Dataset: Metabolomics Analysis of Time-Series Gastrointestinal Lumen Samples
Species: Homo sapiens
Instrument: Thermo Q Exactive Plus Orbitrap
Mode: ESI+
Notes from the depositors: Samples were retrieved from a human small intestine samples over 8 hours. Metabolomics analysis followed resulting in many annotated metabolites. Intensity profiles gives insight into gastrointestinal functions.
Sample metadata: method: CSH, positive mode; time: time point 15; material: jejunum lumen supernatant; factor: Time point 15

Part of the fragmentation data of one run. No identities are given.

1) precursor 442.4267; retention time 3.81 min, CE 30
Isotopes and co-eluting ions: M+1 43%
ProductMz	norm. int. %
97.1018	93
111.1171	100
190.1925	73
199.0330	88

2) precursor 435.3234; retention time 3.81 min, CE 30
ProductMz	norm. int. %
73.0152	72
77.5069	66
99.1627	70
189.0166	83
197.3593	70
202.0271	80
202.5871	100

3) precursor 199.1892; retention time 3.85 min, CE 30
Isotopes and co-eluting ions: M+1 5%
ProductMz	norm. int. %
74.0966	1
83.0856	1
199.1894	100

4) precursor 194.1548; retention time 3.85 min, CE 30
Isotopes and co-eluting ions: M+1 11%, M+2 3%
ProductMz	norm. int. %
84.0445	1
98.0603	1
135.0445	5
194.1547	100

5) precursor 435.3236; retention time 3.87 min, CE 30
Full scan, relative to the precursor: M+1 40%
ProductMz	norm. int. %
120.0128	81
252.8640	91
265.8654	86
285.1640	100

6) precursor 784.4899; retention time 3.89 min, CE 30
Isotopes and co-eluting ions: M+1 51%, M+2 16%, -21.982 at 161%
ProductMz	norm. int. %
124.9379	12
430.2118	5
448.2197	3
461.2060	100
479.2172	5
784.4896	100

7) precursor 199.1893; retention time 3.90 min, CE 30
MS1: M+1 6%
ProductMz	norm. int. %
74.0968	1
100.0759	1
199.1894	100

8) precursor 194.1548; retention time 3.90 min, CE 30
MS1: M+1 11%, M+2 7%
ProductMz	norm. int. %
98.0602	1
135.0445	5
194.1547	100

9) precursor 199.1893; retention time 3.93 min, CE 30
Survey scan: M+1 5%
ProductMz	norm. int. %
74.0967	1
100.0758	1
199.1894	100

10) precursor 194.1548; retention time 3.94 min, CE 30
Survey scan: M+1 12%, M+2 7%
ProductMz	norm. int. %
98.0602	1
135.0447	4
194.1547	100

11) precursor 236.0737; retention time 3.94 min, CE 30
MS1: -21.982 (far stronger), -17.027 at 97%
ProductMz	norm. int. %
95.0501	6
104.0711	43
141.0012	29
166.0089	5
219.0486	100
236.0737	17

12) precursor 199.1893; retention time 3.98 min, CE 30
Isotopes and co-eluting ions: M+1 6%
ProductMz	norm. int. %
74.0967	1
199.1894	100

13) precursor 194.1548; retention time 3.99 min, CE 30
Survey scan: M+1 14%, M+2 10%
ProductMz	norm. int. %
98.0601	1
135.0446	4
194.1546	100

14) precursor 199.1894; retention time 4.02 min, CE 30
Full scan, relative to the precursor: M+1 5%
ProductMz	norm. int. %
74.0968	1
199.1894	100

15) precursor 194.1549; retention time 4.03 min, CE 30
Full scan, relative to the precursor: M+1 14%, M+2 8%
ProductMz	norm. int. %
98.0603	1
135.0445	4
194.1547	100

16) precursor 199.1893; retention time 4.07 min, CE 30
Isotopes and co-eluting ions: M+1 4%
ProductMz	norm. int. %
74.0967	1
83.0856	1
100.0760	1
199.1895	100

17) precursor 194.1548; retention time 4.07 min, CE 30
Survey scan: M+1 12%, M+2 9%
ProductMz	norm. int. %
98.0603	1
135.0446	4
194.1547	100

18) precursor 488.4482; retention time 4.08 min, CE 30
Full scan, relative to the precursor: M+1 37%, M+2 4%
ProductMz	norm. int. %
90.9769	100
158.9646	87
327.2543	74
383.9567	68

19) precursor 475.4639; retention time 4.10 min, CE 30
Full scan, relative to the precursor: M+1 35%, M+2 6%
ProductMz	norm. int. %
88.1124	100
388.3622	3

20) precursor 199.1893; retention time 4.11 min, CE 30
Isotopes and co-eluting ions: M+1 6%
ProductMz	norm. int. %
74.0966	1
199.1894	100

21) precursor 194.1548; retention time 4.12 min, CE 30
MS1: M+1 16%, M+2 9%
ProductMz	norm. int. %
98.0601	1
135.0446	4
194.1547	100

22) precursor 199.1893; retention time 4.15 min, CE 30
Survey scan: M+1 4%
ProductMz	norm. int. %
74.0966	1
83.0857	1
111.1173	1
199.1894	100

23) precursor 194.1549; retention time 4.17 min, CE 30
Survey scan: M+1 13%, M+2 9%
ProductMz	norm. int. %
98.0602	1
135.0447	4
194.1547	100

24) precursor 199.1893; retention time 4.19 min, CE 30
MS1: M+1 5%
ProductMz	norm. int. %
74.0966	1
84.0892	1
199.1895	100

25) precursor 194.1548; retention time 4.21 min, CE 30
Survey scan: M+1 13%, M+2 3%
ProductMz	norm. int. %
98.0602	1
135.0444	4
194.1547	100

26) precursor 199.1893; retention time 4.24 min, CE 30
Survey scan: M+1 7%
ProductMz	norm. int. %
74.0966	1
199.1895	100

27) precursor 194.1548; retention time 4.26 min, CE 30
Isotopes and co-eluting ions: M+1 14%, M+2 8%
ProductMz	norm. int. %
98.0602	1
135.0446	4
194.1547	100

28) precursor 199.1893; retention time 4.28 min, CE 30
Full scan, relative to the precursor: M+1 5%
ProductMz	norm. int. %
74.0968	1
199.1895	100

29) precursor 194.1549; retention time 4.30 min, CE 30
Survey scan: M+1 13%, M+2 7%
ProductMz	norm. int. %
98.0603	1
135.0446	5
194.1547	100

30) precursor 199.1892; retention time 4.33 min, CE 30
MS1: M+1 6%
ProductMz	norm. int. %
74.0965	1
84.0892	1
199.1894	100

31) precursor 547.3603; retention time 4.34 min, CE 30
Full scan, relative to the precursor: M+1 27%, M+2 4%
ProductMz	norm. int. %
90.9770	19
479.2934	2
479.3725	100

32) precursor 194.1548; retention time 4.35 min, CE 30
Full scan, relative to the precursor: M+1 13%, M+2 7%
ProductMz	norm. int. %
98.0604	1
135.0445	4
194.1547	100

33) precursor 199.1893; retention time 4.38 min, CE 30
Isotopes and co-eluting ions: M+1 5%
ProductMz	norm. int. %
74.0967	1
199.1895	100

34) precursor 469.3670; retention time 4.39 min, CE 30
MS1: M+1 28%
ProductMz	norm. int. %
126.8829	1
128.9534	2
189.0159	2
329.1737	2
469.3722	100

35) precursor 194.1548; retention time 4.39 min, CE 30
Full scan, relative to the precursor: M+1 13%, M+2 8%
ProductMz	norm. int. %
98.0603	1
135.0445	4
194.1547	100

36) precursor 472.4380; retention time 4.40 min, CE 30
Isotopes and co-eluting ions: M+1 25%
ProductMz	norm. int. %
73.6295	13
124.7441	12
166.6648	13
171.3958	13
186.2249	12
200.9532	100
202.3224	14

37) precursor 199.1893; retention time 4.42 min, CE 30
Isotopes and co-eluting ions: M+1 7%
ProductMz	norm. int. %
74.0966	1
100.0759	1
199.1895	100

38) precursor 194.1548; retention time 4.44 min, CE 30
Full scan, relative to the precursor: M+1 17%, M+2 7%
ProductMz	norm. int. %
98.0602	1
135.0447	4
194.1547	100

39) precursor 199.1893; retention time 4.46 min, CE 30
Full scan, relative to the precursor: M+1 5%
ProductMz	norm. int. %
74.0965	1
83.0858	1
111.1168	1
199.1894	100

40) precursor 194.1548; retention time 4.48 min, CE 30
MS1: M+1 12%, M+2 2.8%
ProductMz	norm. int. %
98.0600	1
135.0446	4
194.1546	100
